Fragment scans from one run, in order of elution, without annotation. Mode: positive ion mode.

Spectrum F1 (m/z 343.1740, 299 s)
small (up to 15%) | 107.092, 135.053, 149.069, 163.122, 164.089, 179.080, 193.134, 211.146, 229.089, 247.101, 285.119, 293.228
large (over 50%) | 105.040, 163.085

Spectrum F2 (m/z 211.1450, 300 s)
small (up to 15%) | 67.060, 77.045, 81.075, 83.055, 95.091, 105.076, 119.094, 131.093
medium (15 to 50%) | 79.060, 81.038, 91.060, 95.055, 149.068
large (over 50%) | 105.040

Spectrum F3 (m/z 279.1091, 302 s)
small (up to 15%) | 107.091, 173.062, 202.062, 220.073
large (over 50%) | 201.058, 219.070, 279.109

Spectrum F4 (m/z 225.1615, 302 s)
small (up to 15%) | 109.107, 119.092, 121.108, 123.088, 149.071, 149.103, 169.024, 176.106, 193.049, 222.090
medium (15 to 50%) | 177.102, 195.113, 210.138
large (over 50%) | 225.162

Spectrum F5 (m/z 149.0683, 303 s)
small (up to 15%) | 106.044, 149.068
medium (15 to 50%) | 77.044, 95.056
large (over 50%) | 105.041

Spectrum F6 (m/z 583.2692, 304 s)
small (up to 15%) | 337.124, 464.219, 581.315, 581.392
medium (15 to 50%) | 143.095, 201.138, 267.171, 343.171, 403.197, 463.219, 524.248, 580.380
large (over 50%) | 523.245, 583.269

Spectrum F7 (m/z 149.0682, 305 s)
small (up to 15%) | 91.060, 105.020, 106.046, 149.068
medium (15 to 50%) | 77.044, 95.055
large (over 50%) | 105.041

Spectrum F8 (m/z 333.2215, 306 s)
small (up to 15%) | 150.071, 333.224
medium (15 to 50%) | 105.040
large (over 50%) | 149.068

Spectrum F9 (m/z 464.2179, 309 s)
small (up to 15%) | 105.040, 150.036, 150.071, 193.061, 193.097, 227.139, 241.157, 249.122, 259.165, 277.084
medium (15 to 50%) | 149.032
large (over 50%) | 149.068

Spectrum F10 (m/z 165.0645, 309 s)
small (up to 15%) | 65.043, 77.044, 84.966, 95.054, 122.041
medium (15 to 50%) | 105.041
large (over 50%) | 121.035

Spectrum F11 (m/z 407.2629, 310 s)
small (up to 15%) | 93.076, 105.038, 105.074, 112.046, 114.074, 197.024, 229.087, 247.098, 255.101, 285.078, 351.209
medium (15 to 50%) | 149.068
large (over 50%) | 405.248, 407.264

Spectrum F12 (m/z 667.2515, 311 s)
small (up to 15%) | 335.202, 335.237, 354.249, 365.156, 369.217, 387.227, 665.389
medium (15 to 50%) | 338.125, 351.204, 351.232, 354.124
large (over 50%) | 337.122, 353.120, 353.249

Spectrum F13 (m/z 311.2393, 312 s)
small (up to 15%) | 105.075, 109.107, 119.092, 121.109, 133.108, 135.125, 145.109, 177.138
medium (15 to 50%) | 105.040, 107.091, 149.105, 275.216, 309.221
large (over 50%) | 149.069

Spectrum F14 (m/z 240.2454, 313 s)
small (up to 15%) | 95.053, 95.090, 106.043, 149.021, 164.093, 183.182
medium (15 to 50%) | 163.086, 240.247
large (over 50%) | 105.040

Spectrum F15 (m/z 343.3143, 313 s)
small (up to 15%) | 183.186
medium (15 to 50%) | 105.040, 163.085, 241.249
large (over 50%) | 240.246

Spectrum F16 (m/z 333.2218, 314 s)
small (up to 15%) | 121.035, 150.072, 166.067
medium (15 to 50%) | 105.039, 165.065
large (over 50%) | 149.068

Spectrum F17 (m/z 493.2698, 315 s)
small (up to 15%) | 123.088, 125.104, 189.138, 215.034, 245.153, 250.131, 306.159, 490.319, 490.377
medium (15 to 50%) | 249.121, 305.153, 491.286, 491.326
large (over 50%) | 493.270

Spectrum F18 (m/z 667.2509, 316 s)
small (up to 15%) | 227.157, 287.181, 335.201, 351.203, 351.234, 354.123, 549.264
medium (15 to 50%) | 335.238, 338.125, 353.215, 353.248, 609.283
large (over 50%) | 337.122, 353.120

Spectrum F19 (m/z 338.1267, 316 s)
medium (15 to 50%) | 81.076, 91.060, 105.039, 131.094, 133.104, 143.096, 149.065, 245.089, 319.208
large (over 50%) | 215.034, 335.201, 336.205, 336.236, 338.126

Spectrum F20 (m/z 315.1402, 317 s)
small (up to 15%) | 150.071
medium (15 to 50%) | 105.040
large (over 50%) | 149.068

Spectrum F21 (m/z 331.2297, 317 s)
small (up to 15%) | 83.091, 95.091, 107.091, 121.107, 135.124, 150.072, 153.099, 165.064, 171.111, 189.123
medium (15 to 50%) | 97.108, 105.040, 125.103
large (over 50%) | 149.068

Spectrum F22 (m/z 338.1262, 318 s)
medium (15 to 50%) | 91.058, 93.075, 107.089, 149.069, 173.143, 179.011, 215.033, 320.297, 335.239, 336.239
large (over 50%) | 105.039, 163.085, 319.292, 338.127

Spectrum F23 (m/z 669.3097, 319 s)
small (up to 15%) | 287.181, 337.122, 353.120, 353.218, 353.242, 429.212, 550.266
medium (15 to 50%) | 169.111, 227.156, 489.236, 549.260, 610.289
large (over 50%) | 609.285, 669.310

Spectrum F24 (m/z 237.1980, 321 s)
small (up to 15%) | 81.075, 95.054, 105.076, 109.071, 123.083, 127.121, 133.111, 145.110, 157.025, 163.083, 189.052, 197.021, 217.088
large (over 50%) | 105.040

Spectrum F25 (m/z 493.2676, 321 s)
small (up to 15%) | 105.039, 119.091, 125.103, 143.114, 149.067, 155.115, 177.139, 193.130, 249.123, 334.115, 490.299, 491.376
medium (15 to 50%) | 491.302
large (over 50%) | 493.270

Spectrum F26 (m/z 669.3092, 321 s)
small (up to 15%) | 169.112, 353.216, 353.247, 429.209, 550.264, 610.286, 667.373
medium (15 to 50%) | 227.154, 337.122, 371.231, 489.238, 549.260
large (over 50%) | 609.285, 669.309

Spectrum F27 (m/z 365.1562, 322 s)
small (up to 15%) | 79.060, 95.091, 105.038, 107.092, 137.105, 145.110, 149.101, 159.126, 163.119, 197.022, 215.036, 243.113, 363.237
large (over 50%) | 365.156

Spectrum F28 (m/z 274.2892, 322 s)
small (up to 15%) | 70.070, 88.079, 91.060, 95.089, 105.077, 106.091, 119.093, 127.120, 133.107, 151.120, 230.263, 256.277, 272.246
large (over 50%) | 274.289

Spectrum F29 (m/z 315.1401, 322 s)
small (up to 15%) | 150.072
medium (15 to 50%) | 105.040
large (over 50%) | 149.068

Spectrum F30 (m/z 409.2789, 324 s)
small (up to 15%) | 93.075, 107.093, 114.072, 125.100, 147.128, 149.066, 157.106, 205.130, 247.100, 263.096, 389.238, 407.228, 407.263
large (over 50%) | 409.278

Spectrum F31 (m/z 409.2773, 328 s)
small (up to 15%) | 109.109, 112.047, 135.090, 207.153, 247.098, 269.152, 297.092, 349.183, 351.178, 365.171, 367.197, 407.261, 407.313
large (over 50%) | 409.279

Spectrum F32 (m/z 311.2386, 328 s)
small (up to 15%) | 81.074, 93.075, 105.077, 121.108, 145.108
medium (15 to 50%) | 79.059, 105.039, 107.091, 109.106, 125.103, 131.092, 149.105, 275.214
large (over 50%) | 149.068

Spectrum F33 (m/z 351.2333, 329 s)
small (up to 15%) | 93.073, 95.090, 105.038, 107.092, 119.090, 121.106, 123.125, 215.033, 223.109, 247.097, 335.206, 349.178
medium (15 to 50%) | 349.219
large (over 50%) | 351.233

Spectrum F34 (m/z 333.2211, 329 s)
small (up to 15%) | 95.091, 109.107, 125.104, 150.071, 333.223
medium (15 to 50%) | 105.039
large (over 50%) | 149.068

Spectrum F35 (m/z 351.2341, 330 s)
small (up to 15%) | 81.075, 93.076, 95.091, 107.090, 119.093, 121.105, 133.110, 147.128, 161.143, 175.158, 233.083, 335.204
medium (15 to 50%) | 349.221
large (over 50%) | 351.233

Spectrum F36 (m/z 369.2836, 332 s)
medium (15 to 50%) | 81.076, 95.091, 105.076, 107.090, 119.093, 133.109, 151.119, 155.116, 173.126, 269.193, 277.231, 367.197
large (over 50%) | 109.107, 229.155

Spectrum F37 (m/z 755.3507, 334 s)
small (up to 15%) | 253.172, 313.196, 367.187, 385.208, 409.276, 411.293, 455.229, 575.279, 753.477, 753.527
medium (15 to 50%) | 635.301, 695.327, 696.331
large (over 50%) | 755.349

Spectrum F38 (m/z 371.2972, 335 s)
small (up to 15%) | 79.058, 97.107, 105.040, 105.075, 107.092, 109.106, 121.110, 125.102, 149.068, 151.122, 173.128, 369.276
medium (15 to 50%) | 95.091
large (over 50%) | 371.297

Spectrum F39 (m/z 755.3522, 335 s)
small (up to 15%) | 195.128, 253.172, 313.196, 385.211, 409.277, 575.276, 576.274, 636.303, 696.324, 697.335, 753.480
medium (15 to 50%) | 635.305, 695.325
large (over 50%) | 755.348

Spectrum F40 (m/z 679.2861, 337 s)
small (up to 15%) | 263.095, 335.234, 338.126, 349.165, 363.196, 365.101, 365.210, 367.178, 367.224, 369.212, 385.208
medium (15 to 50%) | 337.123, 366.159
large (over 50%) | 365.156

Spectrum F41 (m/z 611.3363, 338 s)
small (up to 15%) | 125.102, 189.123, 211.105, 213.123, 227.138, 267.169, 337.121, 365.153, 424.221, 437.235, 438.239, 609.354
medium (15 to 50%) | 423.221
large (over 50%) | 611.336

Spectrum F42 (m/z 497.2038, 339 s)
small (up to 15%) | 109.106, 123.087, 125.102, 133.095, 135.087, 215.034, 233.088, 261.128, 335.245, 381.118, 382.114, 495.324, 495.357
large (over 50%) | 497.204

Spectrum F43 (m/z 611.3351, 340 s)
small (up to 15%) | 125.103, 133.094, 189.120, 211.106, 227.141, 267.173, 365.157, 367.186, 371.234, 437.231
medium (15 to 50%) | 337.120, 423.219, 609.357
large (over 50%) | 611.338

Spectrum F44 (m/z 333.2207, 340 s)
small (up to 15%) | 150.072, 215.034, 333.222
medium (15 to 50%) | 105.039
large (over 50%) | 149.067

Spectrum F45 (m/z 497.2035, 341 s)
small (up to 15%) | 125.102, 133.098, 139.083, 149.066, 157.092, 234.094, 261.122, 305.115, 382.116, 383.122, 495.303
medium (15 to 50%) | 233.090, 381.114
large (over 50%) | 497.203

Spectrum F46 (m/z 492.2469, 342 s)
small (up to 15%) | 117.100, 119.091, 150.075, 163.084, 193.098, 247.098, 277.080, 489.308, 489.354, 490.308
medium (15 to 50%) | 105.039, 233.091, 381.112
large (over 50%) | 149.067

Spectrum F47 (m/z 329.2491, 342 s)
small (up to 15%) | 93.073, 95.090, 107.093, 109.107, 121.108, 123.083, 133.108, 135.124, 149.104, 229.207, 247.218, 265.229
medium (15 to 50%) | 105.039
large (over 50%) | 149.067

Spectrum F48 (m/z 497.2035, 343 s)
small (up to 15%) | 89.064, 105.036, 129.058, 234.093, 261.123, 278.086, 369.214, 375.160, 381.113, 382.119, 495.320
medium (15 to 50%) | 233.091, 277.081
large (over 50%) | 497.203

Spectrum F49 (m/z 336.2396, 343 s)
medium (15 to 50%) | 109.074, 109.107, 135.088, 215.034, 267.068
large (over 50%) | 105.039, 149.069, 150.071, 336.240

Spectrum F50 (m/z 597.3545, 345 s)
small (up to 15%) | 125.104, 189.123, 211.108, 227.140, 337.119, 351.197, 369.213, 371.232, 387.250, 410.242, 437.237
medium (15 to 50%) | 409.240, 595.375
large (over 50%) | 597.356

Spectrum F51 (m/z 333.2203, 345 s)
small (up to 15%) | 150.071
medium (15 to 50%) | 105.039
large (over 50%) | 149.068

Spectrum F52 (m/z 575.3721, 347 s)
small (up to 15%) | 125.102, 211.143, 293.226, 399.258, 573.331
medium (15 to 50%) | 189.122, 227.140, 245.152, 335.238, 338.127, 365.155, 397.329
large (over 50%) | 261.123, 337.122

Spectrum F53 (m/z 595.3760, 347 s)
small (up to 15%) | 125.103, 227.138, 245.150, 279.169, 337.252, 338.127, 369.217, 413.365, 592.338
medium (15 to 50%) | 263.092, 337.122, 592.444, 593.361
large (over 50%) | 595.375

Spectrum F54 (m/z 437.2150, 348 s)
small (up to 15%) | 119.094, 120.098, 123.125, 125.103, 133.092, 135.087, 145.108, 149.069, 259.097, 263.092, 303.134, 417.293
medium (15 to 50%) | 435.295
large (over 50%) | 437.216

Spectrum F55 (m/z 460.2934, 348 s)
small (up to 15%) | 105.038, 107.090, 120.095, 121.108, 125.102, 133.109, 149.103, 245.857, 415.228, 457.280
medium (15 to 50%) | 135.088, 457.340, 458.338
large (over 50%) | 119.092

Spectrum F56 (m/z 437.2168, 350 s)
small (up to 15%) | 89.066, 123.125, 149.065, 163.122, 179.009, 245.081, 351.199, 365.189, 369.211, 371.232, 389.245, 434.290
medium (15 to 50%) | 435.296
large (over 50%) | 437.217

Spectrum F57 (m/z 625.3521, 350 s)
small (up to 15%) | 211.105, 227.139, 337.121, 393.991, 438.239, 476.017, 478.012, 540.035, 558.045
medium (15 to 50%) | 437.236, 623.063
large (over 50%) | 622.060, 625.352

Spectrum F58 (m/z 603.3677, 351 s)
medium (15 to 50%) | 97.107, 125.103, 153.100, 171.112, 189.122, 277.232, 291.210, 335.235, 365.155, 416.255, 585.354
large (over 50%) | 227.139, 397.243, 415.253

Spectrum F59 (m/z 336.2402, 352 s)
small (up to 15%) | 93.072, 195.107, 213.095, 229.083, 248.105, 276.252
medium (15 to 50%) | 105.038, 109.106, 149.067, 179.117, 215.030, 247.100
large (over 50%) | 294.258, 336.240

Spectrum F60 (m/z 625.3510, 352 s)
small (up to 15%) | 277.231, 279.245, 478.013, 540.033, 558.046
medium (15 to 50%) | 623.063, 625.351
large (over 50%) | 622.061

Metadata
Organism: Homo sapiens
Acquired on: maXis
Preparation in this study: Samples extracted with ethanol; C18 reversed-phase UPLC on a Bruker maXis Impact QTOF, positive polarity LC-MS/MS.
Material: oral cavity swab
Method: C18 RP-UPLC maXis Impact positive mode
Clinical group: healthy late preterm infant
Accession: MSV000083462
